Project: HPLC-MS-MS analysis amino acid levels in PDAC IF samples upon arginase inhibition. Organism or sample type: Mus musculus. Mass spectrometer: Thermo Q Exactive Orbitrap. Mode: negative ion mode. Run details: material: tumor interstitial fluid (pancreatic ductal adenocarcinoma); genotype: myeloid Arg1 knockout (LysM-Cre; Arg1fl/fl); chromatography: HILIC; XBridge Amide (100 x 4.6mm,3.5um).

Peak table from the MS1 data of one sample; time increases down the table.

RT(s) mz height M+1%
428 140.9760 3.5e5 -
428 87.9729 2.5e5 -
428 195.9761 2.1e5 -
428 89.9697 1.6e5 -
428 193.9791 1.6e5 -
428 144.9700 1.1e5 -
428 197.9731 1.1e5 -
428 123.9494 9.0e4 -
428 125.9464 8.8e4 -
428 395.2750 7.3e4 -
428 108.9198 5.1e4 -
428 106.9227 4.9e4 -
428 329.4830 4.9e4 -
428 328.4845 4.6e4 -
428 330.4814 3.9e4 -
428 301.9824 3.0e4 -
428 303.9796 3.0e4 -
428 91.9667 2.9e4 -
428 331.4794 2.5e4 -
428 127.9435 2.2e4 -
428 327.4858 2.2e4 -
428 246.9822 2.1e4 -
428 199.9702 2.0e4 -
428 354.9858 2.0e4 -
428 345.2286 1.6e4 -
428 341.2071 1.5e4 -
430 80.9752 9.6e4 -
430 134.0494 7.2e4 -
430 339.2100 5.2e4 -
430 317.2255 3.4e4 -
430 315.2096 2.9e4 -
430 248.9793 2.9e4 -
430 152.0354 1.9e4 -
431 158.0823 5.8e5 9
431 131.0350 4.4e5 -
431 144.0666 3.6e5 -
431 96.9874 2.8e5 -
431 164.0121 2.4e5 -
431 131.0454 1.1e5 -
431 129.0324 1.1e5 -
431 143.0350 8.9e4 -
431 166.0091 7.7e4 -
431 82.9722 4.0e4 -
431 128.0418 3.4e4 -
431 110.9855 3.4e4 -
431 276.9316 3.3e4 -
431 100.0404 3.2e4 -
431 169.0290 2.9e4 -
431 321.2381 2.7e4 -
431 128.0284 2.4e4 -
431 152.9960 1.9e4 -
433 130.9573 4.2e5 -
433 102.0196 4.0e5 -
433 88.0043 2.7e5 -
433 163.0249 2.1e5 -
433 92.0345 1.8e5 -
433 198.9543 1.6e5 -
433 172.0980 1.5e5 -
433 252.9416 1.3e5 -
433 159.0663 1.3e5 -
433 83.0506 1.2e5 -
433 365.2469 6.0e4 -
433 174.9645 5.6e4 -
433 312.9088 5.0e4 -
433 391.9778 4.1e4 -
434 229.0482 5.4e5 -
434 173.0045 4.9e5 -
434 162.8391 4.5e5 -
434 148.9911 4.4e5 -
434 160.8420 4.3e5 -
434 195.0105 4.2e5 -
434 85.0299 4.2e5 -
434 139.9847 4.1e5 -
434 190.0359 3.9e5 -
434 189.0340 3.8e5 -
434 96.9696 3.1e5 -
434 231.0451 2.9e5 -
434 162.8426 2.9e5 -
434 164.8398 2.9e5 -
434 220.9711 2.8e5 -
434 250.9816 2.8e5 -
434 147.0662 2.7e5 -
434 209.9342 2.6e5 -
434 187.0195 2.6e5 -
434 393.2780 2.4e5 23
434 244.0229 2.3e5 -
434 96.9220 2.2e5 -
434 167.9893 2.2e5 -
434 163.8402 2.1e5 -
434 286.9119 1.9e5 -
434 156.0667 1.9e5 -
434 217.0653 1.9e5 -
434 315.0416 1.9e5 -
434 97.0043 1.8e5 -
434 132.9543 1.8e5 -
434 130.0146 1.7e5 -
434 158.0340 1.7e5 -
434 165.8375 1.6e5 -
434 165.0404 1.5e5 -
434 168.9143 1.4e5 -
434 126.9051 1.4e5 -
434 136.0196 1.4e5 -
434 183.0065 1.2e5 -
434 166.8358 1.1e5 -
434 239.1652 1.0e5 -
434 82.9545 9.6e4 -
434 83.0142 9.5e4 -
434 155.0462 7.8e4 -
434 302.0355 7.3e4 -
434 190.0546 6.9e4 -
434 232.9247 6.8e4 -
434 144.0302 6.7e4 -
434 161.0092 6.2e4 -
434 156.0302 5.5e4 -
434 215.0329 5.4e4 -
434 145.0618 5.0e4 -
436 136.8916 7.0e5 -
436 132.9465 4.6e5 -
436 239.0594 3.5e5 -
436 228.0091 3.0e5 -
436 132.8679 2.9e5 -
436 118.9695 2.9e5 -
436 246.9916 2.5e5 -
436 118.0542 1.6e5 -
436 222.9685 1.3e5 -
436 245.0069 1.1e5 -
436 215.1289 1.1e5 -
436 169.9863 9.2e4 -
436 168.8576 8.3e4 -
437 190.0721 7.3e5 -
437 188.9999 5.6e5 -
437 206.0459 5.1e5 21
437 135.8949 3.0e5 -
437 179.0382 1.6e5 -
438 164.9542 6.1e5 -
438 222.0112 5.7e5 -
438 173.0957 5.6e5 -
438 247.0135 2.1e5 -
440 199.8050 7.3e5 -
440 151.0339 2.5e5 -
441 88.6337 4.9e5 -
441 263.0591 4.5e5 -
441 185.0124 3.2e5 -
441 214.0218 3.0e5 -
441 263.0405 2.8e5 -
441 277.0242 2.4e5 -
441 219.0100 2.4e5 -
441 241.0576 2.0e5 -
444 223.0161 2.2e5 -
444 331.1167 1.6e5 -
444 186.9743 1.6e5 -
444 193.0718 1.3e5 -
445 155.0098 4.5e5 -
445 218.0152 2.2e5 -
445 159.0298 2.2e5 -
447 80.9752 7.4e5 -
447 146.0460 4.4e5 -
447 269.0544 4.1e5 -
447 201.0576 3.5e5 -
447 82.9722 2.6e5 -
448 208.9345 5.1e5 -
448 135.0313 3.8e5 -
448 135.0271 3.5e5 -
448 92.0336 2.8e5 -
448 92.0319 1.9e5 -
448 271.0516 1.7e5 -
448 192.9983 1.6e5 -
450 114.0244 2.5e5 -
450 288.9859 2.3e5 -
450 254.0153 1.5e5 -
450 243.9679 7.0e4 -
451 89.4173 4.6e5 -
451 96.9695 3.5e5 -
451 215.0329 2.3e5 -
452 128.9596 5.6e5 -
452 229.0483 4.8e5 -
452 163.0612 2.4e5 -
452 102.9567 2.2e5 -
452 231.0451 1.7e5 -
452 175.0013 1.0e5 -
452 119.9469 8.7e4 -
452 143.0462 4.5e4 -
454 140.9861 2.2e5 -
454 99.0449 2.0e5 -
454 209.9891 2.0e5 -
454 201.1133 1.7e5 -
454 205.0918 1.3e5 -
454 214.0486 1.1e5 -
454 403.3068 1.1e5 -
454 188.9717 9.7e4 -
454 212.0234 9.1e4 -
454 165.0226 8.9e4 -
454 136.8631 6.0e4 -
455 136.1012 7.5e5 -
455 202.9875 3.0e5 -
455 212.0903 1.8e5 -
455 228.0644 1.6e5 -
455 221.0659 1.5e5 -
455 149.0449 1.2e5 -
455 136.1074 1.1e5 -
